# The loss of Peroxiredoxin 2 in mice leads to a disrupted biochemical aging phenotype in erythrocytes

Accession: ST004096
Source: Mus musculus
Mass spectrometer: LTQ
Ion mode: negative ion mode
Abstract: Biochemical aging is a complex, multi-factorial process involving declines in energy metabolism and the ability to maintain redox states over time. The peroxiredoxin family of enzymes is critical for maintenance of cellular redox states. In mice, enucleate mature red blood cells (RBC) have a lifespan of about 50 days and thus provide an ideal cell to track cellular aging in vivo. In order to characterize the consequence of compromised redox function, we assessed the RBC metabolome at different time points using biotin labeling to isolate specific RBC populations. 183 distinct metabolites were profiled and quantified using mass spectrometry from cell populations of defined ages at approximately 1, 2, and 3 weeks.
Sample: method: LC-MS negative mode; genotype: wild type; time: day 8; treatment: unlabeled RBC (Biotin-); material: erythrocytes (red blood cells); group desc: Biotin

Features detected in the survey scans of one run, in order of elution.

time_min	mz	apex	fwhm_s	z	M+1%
5.51	122.2	5.7e3	8	-	-
5.51	193.2	5.6e3	5	-	-
5.51	244.3	5.6e3	2	-	-
5.51	688.1	5.2e3	3	-	-
5.51	142.3	4.4e3	7	-	-
5.51	578.6	4.4e3	5	-	-
5.51	772.3	3.2e3	3	-	-
5.52	355.3	1.3e4	1	-	-
5.52	507.5	1.3e4	6	-	-
5.52	267.4	1.1e4	3	-	-
5.52	149.2	8.4e3	3	-	-
5.52	321.4	7.8e3	3	-	-
5.52	461.5	7.8e3	2	-	-
5.52	169.2	7.6e3	7	-	-
5.52	458.6	7.1e3	3	-	-
5.52	116.2	6.6e3	3	-	-
5.52	609.1	5.3e3	2	-	-
5.52	513.4	5.2e3	5	-	-
5.52	657.5	4.9e3	3	-	-
5.52	272.4	4.3e3	4	-	-
5.52	592.5	4.2e3	3	-	-
5.52	452.4	2.9e3	5	-	-
5.52	478.8	1.4e4	2	-	-
5.52	632.6	1.3e4	3	-	-
5.52	401.2	9.6e3	4	-	-
5.52	565.1	9.2e3	3	-	-
5.52	495.3	9.2e3	3	-	-
5.52	596.3	9.1e3	2	-	-
5.52	836.7	8.9e3	4	-	-
5.52	334.5	7.5e3	6	-	-
5.52	273.3	7.2e3	3	-	-
5.52	619.7	7.1e3	3	-	-
5.52	399.5	6.5e3	5	-	-
5.52	553.5	6.4e3	6	-	-
5.52	176.2	5.5e3	5	-	-
5.52	797.5	4.5e3	2	-	-
5.52	514.5	4.4e3	7	-	-
5.52	548.4	4.3e3	3	-	-
5.52	236.3	3.8e3	6	-	-
5.53	561.5	1.2e4	9	-	-
5.53	634.4	1.2e4	3	1	53
5.53	645.7	1.1e4	5	-	-
5.53	621.6	1.1e4	1	-	-
5.53	651.7	8.1e3	5	-	-
5.53	613.4	6.7e3	1	-	-
5.53	141.1	5.6e3	6	-	-
5.53	880.8	3.7e3	5	-	-
5.53	226.2	3.0e3	5	-	-
5.53	240.3	3.0e3	2	-	-
5.53	576.4	2.5e3	3	-	-
5.54	420.2	1.3e4	4	-	-
5.54	776.9	9.3e3	2	-	-
5.54	418.5	8.1e3	11	-	-
5.54	682.7	7.2e3	2	-	-
5.54	384.5	6.6e3	7	-	-
5.54	275.0	6.1e3	5	-	-
5.54	265.2	5.7e3	3	-	-
5.54	822.3	5.6e3	3	-	-
5.54	824.4	5.6e3	5	-	-
5.54	136.1	5.3e3	4	-	-
5.54	531.4	2.5e3	5	-	-
5.54	636.8	1.3e4	4	-	-
5.54	341.3	1.1e4	3	-	-
5.54	383.4	1.0e4	2	-	-
5.54	398.4	9.6e3	6	-	-
5.54	748.4	9.2e3	2	-	-
5.54	419.4	8.4e3	2	-	-
5.54	845.1	8.3e3	1	-	-
5.54	464.6	7.6e3	3	-	-
5.54	654.1	7.2e3	2	-	-
5.54	261.3	7.2e3	4	-	-
5.54	552.7	5.2e3	1	-	-
5.54	337.4	5.0e3	4	-	-
5.54	704.5	4.9e3	1	-	-
5.54	491.1	4.7e3	3	-	-
5.54	669.6	4.4e3	2	-	-
5.54	451.5	2.8e3	3	-	-
5.55	860.8	1.6e4	5	-	-
5.55	409.4	1.5e4	6	-	-
5.55	857.8	1.5e4	3	-	-
5.55	215.3	1.0e4	6	-	-
5.55	397.5	1.0e4	6	-	-
5.55	871.3	7.9e3	4	-	-
5.55	480.6	6.8e3	3	-	-
5.55	456.3	5.6e3	4	-	-
5.55	104.3	4.9e3	8	-	-
5.55	335.3	4.5e3	3	-	-
5.55	710.5	4.2e3	3	-	-
5.55	730.8	3.7e3	3	-	-
5.55	665.6	9.9e3	4	-	-
5.55	656.9	9.3e3	2	-	-
5.55	412.8	7.0e3	3	-	-
5.55	691.5	6.9e3	7	-	-
5.55	721.5	6.8e3	4	-	-
5.55	901.6	6.0e3	8	-	-
5.55	444.1	5.8e3	5	-	-
5.55	854.6	5.0e3	3	-	-
5.55	386.1	5.0e3	2	-	-
5.55	522.2	4.4e3	5	-	-
5.55	488.0	4.3e3	2	-	-
